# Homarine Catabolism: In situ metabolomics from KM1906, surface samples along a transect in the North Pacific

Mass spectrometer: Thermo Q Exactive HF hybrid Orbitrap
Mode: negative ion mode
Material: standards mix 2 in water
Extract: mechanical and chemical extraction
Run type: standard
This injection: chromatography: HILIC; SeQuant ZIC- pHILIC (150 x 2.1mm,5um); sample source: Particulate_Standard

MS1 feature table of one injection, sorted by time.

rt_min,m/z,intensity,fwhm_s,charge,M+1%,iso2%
12.34,83.024,3.7e5,4,-,-,-
12.34,174.946,2.0e5,10,-,-,-
12.34,150.970,1.9e5,17,-,-,-
12.34,191.019,1.5e5,17,-,-,-
12.34,95.024,1.2e5,7,-,-,-
12.34,202.072,1.1e5,19,-,-,-
12.34,130.040,1.1e5,6,-,-,-
12.34,311.169,9.5e4,10,-,-,-
12.34,110.035,9.4e4,14,-,-,-
12.34,117.084,8.9e4,11,-,-,-
12.34,168.996,8.5e4,13,-,-,-
12.34,295.944,6.9e4,7,-,-,-
12.34,111.936,6.1e4,12,-,-,-
12.35,628.056,4.2e5,13,1,27,-
12.35,402.923,2.9e5,11,-,-,-
12.35,338.989,2.4e5,8,-,-,-
12.35,498.911,1.2e5,10,-,-,-
12.35,480.900,7.6e4,8,-,-,-
12.35,448.004,6.2e4,15,-,-,-
12.37,235.953,3.8e5,193,-,-,-
12.37,342.956,3.6e5,8,-,-,-
12.37,420.933,3.4e5,9,-,-,-
12.37,228.957,1.9e5,8,-,-,-
12.37,113.023,8.5e4,34,-,-,-
12.37,72.008,8.2e4,11,-,-,-
12.37,384.912,6.2e4,7,-,-,-
12.38,510.113,2.6e5,10,-,-,-
12.38,212.235,1.3e5,8,-,-,-
12.40,177.040,1.9e5,36,-,-,-
12.40,293.176,7.1e4,25,-,-,-
12.40,396.865,5.5e4,10,-,-,-
12.41,102.027,9.5e4,27,-,-,-
12.41,134.046,8.8e4,32,-,-,-
12.41,181.013,5.9e4,6,-,-,-
12.43,132.056,4.2e5,6,-,-,-
12.43,91.029,3.3e5,6,-,-,-
12.43,145.051,3.2e5,6,-,-,-
12.43,82.029,2.1e5,13,-,-,-
12.43,68.013,2.0e5,5,-,-,-
12.43,92.024,2.0e5,5,-,-,-
12.43,136.051,1.8e5,3,-,-,-
12.43,148.051,1.8e5,15,-,-,-
12.43,122.035,1.6e5,7,-,-,-
12.43,134.035,1.6e5,14,-,-,-
12.43,179.055,1.5e5,35,-,-,-
12.43,120.056,1.5e5,15,-,-,-
12.43,82.040,1.4e5,13,-,-,-
12.43,81.045,1.4e5,12,-,-,-
12.43,159.067,1.2e5,24,-,-,-
12.43,147.067,1.2e5,5,-,-,-
12.43,107.024,1.1e5,4,-,-,-
12.43,186.078,9.3e4,4,-,-,-
12.43,173.045,9.1e4,38,-,-,-
12.43,187.061,7.7e4,16,-,-,-
12.43,683.225,7.6e4,12,-,-,-
12.43,206.163,4.6e4,14,-,-,-
12.45,114.935,9.9e4,13,-,-,-
12.45,124.050,7.7e4,8,-,-,-
12.46,243.048,2.1e5,33,-,-,-
12.46,228.028,1.2e5,13,-,-,-
12.46,74.023,7.5e4,7,-,-,-
12.46,527.054,6.2e4,7,-,-,-
12.46,100.039,5.4e4,7,-,-,-
12.48,404.105,3.8e5,15,1,16,-
12.48,171.066,1.7e5,15,-,-,-
12.48,377.086,9.8e4,12,-,-,-
12.48,162.066,7.8e4,8,-,-,-
12.49,363.091,3.9e5,13,-,-,-
12.51,461.043,1.2e5,11,-,-,-
12.51,175.954,5.7e4,4,-,-,-
12.52,469.055,8.6e4,15,-,-,-
12.52,385.073,8.2e4,11,-,-,-
12.52,128.034,5.5e4,13,-,-,-
12.52,227.057,5.4e4,6,-,-,-
12.54,61.998,2.0e5,140,-,-,-
12.54,170.996,5.1e4,11,-,-,-
12.55,121.051,1.9e5,7,-,-,-
12.55,133.051,1.2e5,29,-,-,-
12.55,563.176,7.0e4,10,-,-,-
12.58,114.935,9.1e4,11,-,-,-
12.58,227.201,8.3e4,24,-,-,-
12.58,227.072,8.0e4,9,-,-,-
12.60,198.078,8.2e4,11,-,-,-
12.62,243.042,2.3e5,17,-,-,-
12.62,89.023,1.4e5,86,-,-,-
12.62,93.017,5.3e4,12,-,-,-
12.63,61.017,1.4e5,11,-,-,-
12.63,211.912,1.2e5,13,-,-,-
12.63,228.069,7.6e4,20,-,-,-
12.65,283.034,1.0e5,16,-,-,-
12.65,135.035,5.4e4,33,-,-,-
12.68,132.056,4.3e5,7,-,-,-
12.68,150.066,1.5e5,7,-,-,-
12.68,114.018,9.3e4,21,-,-,-
12.68,95.024,9.0e4,33,-,-,-
12.68,124.050,7.6e4,12,-,-,-
12.68,100.039,7.5e4,8,-,-,-
12.68,121.040,6.2e4,10,-,-,-
12.68,187.061,6.1e4,6,-,-,-
12.69,82.040,1.6e5,11,-,-,-
12.69,222.063,1.1e5,20,-,-,-
12.69,90.009,9.6e4,12,-,-,-
12.69,138.066,8.9e4,8,-,-,-
12.69,186.078,8.8e4,22,-,-,-
12.69,65.997,8.6e4,8,-,-,-
12.69,125.034,7.3e4,15,-,-,-
12.69,94.029,5.3e4,9,-,-,-
12.69,210.931,5.1e4,10,-,-,-
12.69,139.937,5.0e4,6,-,-,-
12.71,163.024,1.2e5,23,-,-,-
12.71,190.972,7.0e4,18,-,-,-
12.72,156.943,2.7e5,51,-,-,-
12.72,171.066,2.2e5,7,-,-,-
12.72,131.035,2.1e5,18,-,-,-
12.72,145.051,2.0e5,6,-,-,-
12.72,130.040,1.9e5,20,-,-,-
12.72,157.051,1.7e5,10,-,-,-
12.72,306.989,1.3e5,11,-,-,-
12.72,337.906,1.2e5,109,-,-,-
12.72,146.071,6.7e4,12,-,-,-
12.72,202.073,6.5e4,12,-,-,-
12.72,156.951,5.7e4,15,-,-,-
12.72,185.154,4.6e4,11,-,-,-
12.74,112.998,9.5e4,16,-,-,-
12.74,137.035,7.9e4,11,-,-,-
12.74,111.019,7.4e4,10,-,-,-
12.76,312.899,1.3e5,44,-,-,-
12.76,198.953,7.4e4,18,-,-,-
12.76,160.961,5.1e4,6,-,-,-
12.77,311.902,1.9e5,48,-,-,-
12.77,384.967,1.3e5,7,-,-,-
12.77,402.977,1.3e5,10,-,-,-
12.77,184.937,9.1e4,29,-,-,-
12.77,314.931,9.0e4,15,-,-,-
12.77,165.040,6.4e4,8,-,-,-
12.77,124.019,5.0e4,24,-,-,-
12.79,311.169,9.0e4,43,-,-,-
12.79,436.857,7.5e4,8,-,-,-
12.79,93.019,5.9e4,14,-,-,-
12.80,172.007,1.3e5,19,-,-,-
12.80,414.977,7.7e4,12,-,-,-
12.80,72.008,7.3e4,4,-,-,-
12.80,340.049,5.3e4,9,-,-,-
12.82,212.236,7.3e4,7,-,-,-
12.82,158.016,5.2e4,12,-,-,-
12.83,337.000,1.3e5,14,-,-,-
12.83,136.936,8.8e4,38,-,-,-
12.83,432.987,7.9e4,11,-,-,-
12.83,173.961,6.4e4,8,-,-,-
12.83,63.961,5.4e4,13,-,-,-
12.85,114.935,1.1e5,12,-,-,-
12.85,152.985,8.3e4,30,-,-,-
12.86,358.060,8.4e4,11,-,-,-
12.86,239.140,6.3e4,14,-,-,-
12.88,370.869,1.9e5,37,-,-,-
12.88,320.895,7.0e4,15,-,-,-
12.88,99.019,4.9e4,12,-,-,-
12.89,479.052,8.9e4,8,-,-,-
12.91,134.972,2.1e5,33,-,-,-
12.91,294.888,1.1e5,30,-,-,-
12.91,134.046,6.7e4,11,-,-,-
12.91,125.034,6.1e4,11,-,-,-
12.91,203.056,5.0e4,8,-,-,-
12.91,123.974,4.9e4,9,-,-,-
12.91,94.029,4.8e4,16,-,-,-
12.92,368.083,6.0e4,7,-,-,-
12.92,176.928,5.0e4,11,-,-,-
12.94,115.003,1.7e5,43,-,-,-
12.94,327.070,1.5e5,9,-,-,-
12.94,349.052,1.1e5,9,-,-,-
12.94,107.043,9.6e4,14,-,-,-
12.94,211.912,9.5e4,21,-,-,-
12.94,235.121,9.1e4,36,-,-,-
12.94,124.051,7.5e4,11,-,-,-
12.94,108.019,7.4e4,8,-,-,-
12.94,293.176,7.3e4,12,-,-,-
12.94,137.035,7.0e4,11,-,-,-
12.96,216.921,8.9e4,21,-,-,-
12.96,322.886,7.1e4,17,-,-,-
12.96,152.039,7.0e4,6,-,-,-
12.96,195.939,6.4e4,13,-,-,-
12.96,111.055,5.2e4,6,-,-,-
12.97,204.913,7.7e4,15,-,-,-
12.97,139.937,6.0e4,11,-,-,-
12.97,123.952,5.6e4,7,-,-,-
12.97,222.914,5.3e4,6,-,-,-
12.99,141.000,2.2e5,5,-,-,-
12.99,188.939,1.9e5,23,-,-,-
12.99,212.235,7.3e4,11,-,-,-
13.00,335.902,7.7e4,17,-,-,-
13.00,114.019,7.0e4,16,-,-,-
13.02,100.984,3.7e5,123,-,-,-
13.02,107.035,3.5e5,6,-,-,-
13.02,233.924,3.0e5,47,-,-,-
13.02,325.184,9.1e4,39,-,-,-
13.02,210.931,7.4e4,8,-,-,-
13.02,74.023,5.7e4,8,-,-,-
13.02,124.044,4.8e4,9,-,-,-
13.03,313.931,3.3e5,191,-,-,-
13.03,234.921,2.3e5,48,-,-,-
13.03,293.891,1.3e5,49,-,-,-
13.03,300.904,9.3e4,33,-,-,-
13.03,93.008,8.5e4,8,-,-,-
13.03,99.008,6.7e4,26,-,-,-
13.05,194.939,4.0e5,47,-,-,-
13.05,174.961,1.6e5,50,-,-,-
13.05,294.904,9.3e4,25,-,-,-
13.05,320.896,8.3e4,15,-,-,-
13.05,458.840,6.7e4,7,-,-,-
13.06,102.027,7.3e4,20,-,-,-
13.06,112.998,6.7e4,10,-,-,-
13.06,339.904,5.2e4,7,-,-,-
13.06,125.899,4.9e4,9,-,-,-
13.08,298.914,1.2e5,49,-,-,-
13.08,286.912,9.5e4,56,-,-,-
13.08,436.858,7.6e4,9,-,-,-
13.08,156.951,6.8e4,15,-,-,-
13.08,103.998,4.7e4,7,-,-,-
13.09,162.959,2.9e5,49,-,-,-
13.09,228.932,2.6e5,26,-,-,-
13.09,234.932,1.6e5,28,-,-,-
13.09,157.011,9.1e4,18,-,-,-
13.09,398.873,7.7e4,16,-,-,-
13.09,276.932,6.5e4,4,-,-,-
13.11,199.007,7.4e4,6,-,-,-
13.11,420.855,7.4e4,14,-,-,-
13.11,227.058,6.3e4,7,-,-,-
13.11,396.865,6.0e4,18,-,-,-
13.11,173.045,5.8e4,8,-,-,-
13.13,166.956,9.0e4,50,-,-,-
13.13,198.967,7.9e4,22,-,-,-
13.14,135.970,7.5e4,12,-,-,-
13.14,380.862,7.1e4,29,-,-,-
13.17,588.033,9.4e4,13,-,-,-
13.17,257.925,6.4e4,15,-,-,-
13.19,91.029,2.7e5,7,-,-,-
13.19,92.024,2.7e5,5,-,-,-
13.19,148.051,2.0e5,5,-,-,-
13.19,186.078,1.0e5,9,-,-,-
13.19,150.066,1.0e5,6,-,-,-
13.19,107.024,9.8e4,6,-,-,-
13.19,107.043,8.1e4,10,-,-,-
13.19,110.035,8.0e4,5,-,-,-
13.19,203.056,7.9e4,11,-,-,-
13.19,157.051,7.5e4,6,-,-,-
13.19,109.941,6.6e4,5,-,-,-
13.21,118.040,1.0e5,7,-,-,-
13.21,161.045,9.0e4,48,-,-,-
13.21,630.994,9.0e4,9,-,-,-
13.21,116.933,6.1e4,20,-,-,-
13.22,232.895,2.3e5,16,-,-,-
13.24,227.201,8.1e4,11,-,-,-
13.25,609.012,1.8e5,16,-,-,-
13.25,146.024,8.4e4,57,-,-,-
13.27,63.961,6.0e4,23,-,-,-
13.28,171.005,8.3e4,14,-,-,-
13.28,124.044,4.8e4,7,-,-,-
13.31,230.897,2.5e5,17,-,-,-
13.33,339.904,7.3e4,11,-,-,-
13.35,61.017,2.6e5,6,-,-,-
13.35,116.922,1.8e5,16,-,-,-
13.35,211.912,1.7e5,17,-,-,-
13.35,227.057,8.7e4,7,-,-,-
13.36,71.013,3.6e5,20,-,-,-
13.36,187.946,2.3e5,20,-,-,-
13.36,396.884,1.5e5,12,-,-,-
13.36,128.971,1.1e5,15,-,-,-
13.38,190.948,1.7e5,17,-,-,-
13.38,106.980,1.3e5,16,-,-,-
13.38,61.116,1.1e5,6,-,-,-
13.38,418.866,7.8e4,9,-,-,-
13.38,398.881,6.8e4,6,-,-,-
13.39,152.965,4.0e5,18,-,-,-
13.39,61.001,2.7e5,8,-,-,-
13.39,248.922,1.8e5,22,-,-,-
13.39,122.035,1.6e5,8,-,-,-
13.39,159.067,1.5e5,17,-,-,-
13.39,138.066,1.2e5,19,-,-,-
13.39,122.975,1.1e5,20,-,-,-
13.39,420.861,9.3e4,4,-,-,-
13.39,134.046,8.4e4,48,-,-,-
13.39,143.070,7.2e4,27,-,-,-
13.41,426.022,1.4e5,22,-,-,-
13.41,180.521,1.3e5,11,-,-,-
13.41,440.848,1.0e5,18,-,-,-
13.41,102.027,8.4e4,19,-,-,-
13.41,151.969,8.4e4,15,-,-,-
13.43,82.029,2.0e5,11,-,-,-
13.43,208.929,1.7e5,19,-,-,-
13.43,157.051,1.5e5,32,-,-,-
13.43,263.475,8.4e4,10,-,-,-
13.43,442.845,8.4e4,9,-,-,-
13.43,527.956,7.4e4,13,-,-,-
13.43,144.974,6.3e4,16,-,-,-
13.44,86.023,1.7e5,15,-,-,-
13.44,66.008,1.7e5,10,-,-,-
13.44,82.040,1.7e5,13,-,-,-
13.44,162.066,9.8e4,13,-,-,-
13.44,79.956,7.5e4,9,-,-,-
13.44,382.895,6.9e4,6,-,-,-
13.46,141.000,2.4e5,72,-,-,-
13.46,212.132,1.5e5,114,-,-,-
13.46,227.069,1.2e5,25,-,-,-
13.46,215.009,6.4e4,7,-,-,-
13.46,63.961,5.7e4,25,-,-,-
13.47,90.009,8.0e4,10,-,-,-
13.47,354.886,6.4e4,6,-,-,-
13.49,145.051,3.6e5,10,-,-,-
13.49,91.029,3.5e5,11,-,-,-
13.49,65.013,2.7e5,9,-,-,-
13.49,81.045,2.2e5,35,-,-,-
13.49,124.051,1.1e5,14,-,-,-
13.49,111.055,1.1e5,9,-,-,-
13.49,149.046,7.7e4,10,-,-,-
13.50,384.033,1.9e5,15,-,-,-
13.50,506.991,1.2e5,9,-,-,-
13.50,228.069,1.2e5,34,-,-,-
13.50,105.935,1.1e5,28,-,-,-
13.50,406.015,9.2e4,13,-,-,-
13.50,112.998,8.1e4,11,-,-,-
13.50,212.237,7.5e4,13,-,-,-
13.50,124.022,6.1e4,22,-,-,-
13.52,292.891,4.1e5,21,-,-,-
13.52,101.060,2.9e5,176,-,-,-
13.52,174.961,1.3e5,23,-,-,-
13.52,311.902,1.0e5,19,-,-,-
13.53,115.075,3.3e5,106,-,-,-
13.53,233.924,2.1e5,18,-,-,-
13.53,228.932,1.8e5,22,-,-,-
13.53,137.035,1.1e5,30,-,-,-
13.53,146.035,7.8e4,7,-,-,-
13.53,114.935,7.2e4,10,-,-,-
13.53,135.970,6.6e4,13,-,-,-
13.55,371.538,1.1e5,5,-,-,-
13.55,276.932,8.9e4,18,-,-,-
13.55,436.858,6.9e4,10,-,-,-
13.55,135.035,6.8e4,14,-,-,-
13.56,234.921,1.2e5,20,-,-,-
13.56,293.176,9.3e4,24,-,-,-
13.56,300.904,6.7e4,7,-,-,-
13.58,156.943,2.0e5,20,-,-,-
13.60,211.277,1.4e5,28,-,-,-
13.60,212.019,1.3e5,7,-,-,-
13.60,156.954,1.1e5,26,-,-,-
13.60,473.282,7.2e4,20,-,-,-
13.60,440.028,6.8e4,7,-,-,-
13.60,129.018,6.2e4,6,-,-,-
13.61,203.056,2.0e5,16,-,-,-
13.61,221.060,1.2e5,34,-,-,-
13.61,414.876,1.1e5,24,-,-,-
13.61,396.865,1.1e5,21,-,-,-
13.61,148.112,1.0e5,47,-,-,-
13.61,325.184,1.0e5,14,-,-,-
13.61,312.899,1.0e5,18,-,-,-
13.61,320.896,9.4e4,24,-,-,-
13.61,293.891,9.3e4,15,-,-,-
13.61,311.169,7.4e4,24,-,-,-
13.63,313.931,2.2e5,20,-,-,-
13.63,208.934,9.6e4,20,-,-,-
13.63,146.024,8.1e4,91,-,-,-
13.63,420.855,5.6e4,9,-,-,-
13.64,272.883,1.5e5,22,-,-,-
13.64,111.019,9.1e4,19,-,-,-
13.64,114.935,8.7e4,6,-,-,-
13.64,117.928,7.4e4,39,-,-,-
13.64,94.029,6.5e4,13,-,-,-
13.66,744.078,1.3e5,11,-,-,-
13.66,620.020,1.1e5,11,-,-,-
13.66,235.121,5.8e4,12,-,-,-
13.67,133.013,3.9e5,18,-,-,-
13.67,235.953,3.6e5,19,-,-,-
13.67,188.939,1.5e5,20,-,-,-
13.67,95.975,1.2e5,20,-,-,-
13.67,157.011,1.1e5,6,-,-,-
13.67,166.956,8.1e4,28,-,-,-
13.67,191.056,6.1e4,14,-,-,-
13.67,185.045,6.1e4,11,-,-,-
13.67,202.981,5.5e4,8,-,-,-
13.69,195.905,1.2e5,23,-,-,-
13.69,149.008,1.1e5,19,-,-,-
13.69,474.842,8.5e4,20,-,-,-
13.70,764.050,2.0e5,9,1,45,-
13.70,144.056,1.4e5,10,-,-,-
13.70,370.869,1.1e5,20,-,-,-
13.70,187.062,8.4e4,16,-,-,-
13.70,173.082,7.1e4,10,-,-,-
13.70,90.009,5.8e4,11,-,-,-
13.72,310.008,1.6e5,10,-,-,-
13.72,172.007,8.6e4,30,-,-,-
13.72,206.163,7.3e4,11,-,-,-
13.72,663.984,6.8e4,8,-,-,-
13.72,398.873,6.7e4,12,-,-,-
13.72,61.036,5.5e4,13,-,-,-
13.72,185.154,5.2e4,13,-,-,-
13.74,148.051,2.3e5,16,-,-,-
13.74,358.880,1.4e5,34,-,-,-
13.74,175.061,1.3e5,19,-,-,-
13.74,226.942,8.8e4,14,-,-,-
13.75,114.935,9.1e4,13,-,-,-
13.75,418.908,7.8e4,10,-,-,-
